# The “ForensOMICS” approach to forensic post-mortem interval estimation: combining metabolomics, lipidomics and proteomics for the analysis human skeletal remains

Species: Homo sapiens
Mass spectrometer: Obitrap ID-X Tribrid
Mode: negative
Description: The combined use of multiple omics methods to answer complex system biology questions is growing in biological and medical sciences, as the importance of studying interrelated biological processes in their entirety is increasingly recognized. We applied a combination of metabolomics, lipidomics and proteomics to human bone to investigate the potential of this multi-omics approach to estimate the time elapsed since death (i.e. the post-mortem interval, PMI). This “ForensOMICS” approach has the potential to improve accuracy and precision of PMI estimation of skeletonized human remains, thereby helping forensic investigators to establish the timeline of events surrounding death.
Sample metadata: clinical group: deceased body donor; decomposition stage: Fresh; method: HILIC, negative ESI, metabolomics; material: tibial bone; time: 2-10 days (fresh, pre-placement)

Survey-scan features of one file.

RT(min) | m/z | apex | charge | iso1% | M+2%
10.45 | 788.641 | 9.5e4 | 1 | 35 | -
10.45 | 942.809 | 7.9e4 | 1 | 60 | -
10.45 | 690.476 | 6.1e4 | - | - | -
10.45 | 700.855 | 6.1e4 | - | - | -
10.45 | 707.610 | 5.0e4 | - | - | -
10.45 | 730.550 | 4.6e4 | - | - | -
10.45 | 832.655 | 4.0e4 | - | - | -
10.46 | 824.591 | 1.2e5 | 1 | 46 | -
10.46 | 838.615 | 1.2e5 | - | - | -
10.47 | 922.744 | 5.6e4 | - | - | -
10.49 | 833.652 | 2.3e5 | - | - | -
10.49 | 912.603 | 2.0e5 | - | - | -
10.49 | 766.576 | 1.9e5 | - | - | -
10.49 | 791.605 | 1.8e5 | 1 | 75 | -
10.49 | 937.626 | 1.8e5 | 1 | 73 | 51
10.49 | 865.587 | 1.6e5 | - | - | -
10.49 | 979.672 | 1.1e5 | 1 | 91 | -
10.49 | 1060.829 | 1.1e5 | - | - | -
10.49 | 995.807 | 8.1e4 | 1 | 55 | -
10.49 | 719.566 | 7.5e4 | - | - | -
10.49 | 1119.882 | 6.6e4 | 1 | 66 | -
10.49 | 1013.799 | 6.3e4 | 1 | 58 | -
10.49 | 867.590 | 5.8e4 | - | - | -
10.49 | 1191.922 | 5.4e4 | 1 | 84 | -
10.49 | 997.683 | 5.3e4 | - | - | -
10.49 | 1045.702 | 4.9e4 | 1 | 97 | -
10.49 | 747.597 | 4.6e4 | - | - | -
10.49 | 527.288 | 4.6e4 | - | - | -
10.49 | 1150.876 | 4.2e4 | - | - | -
10.49 | 839.616 | 4.1e4 | - | - | -
10.49 | 778.592 | 4.0e4 | - | - | -
10.49 | 982.676 | 3.9e4 | - | - | -
10.49 | 1104.874 | 3.8e4 | - | - | -
10.50 | 896.581 | 4.7e4 | - | - | -
10.51 | 677.549 | 6.6e4 | 1 | 58 | -
10.53 | 692.654 | 6.7e4 | 1 | 42 | -
10.54 | 943.757 | 1.9e5 | 1 | 66 | -
10.54 | 917.742 | 1.3e5 | 1 | 59 | -
10.55 | 921.738 | 5.2e4 | - | - | -
10.56 | 666.638 | 4.3e4 | 1 | 56 | -
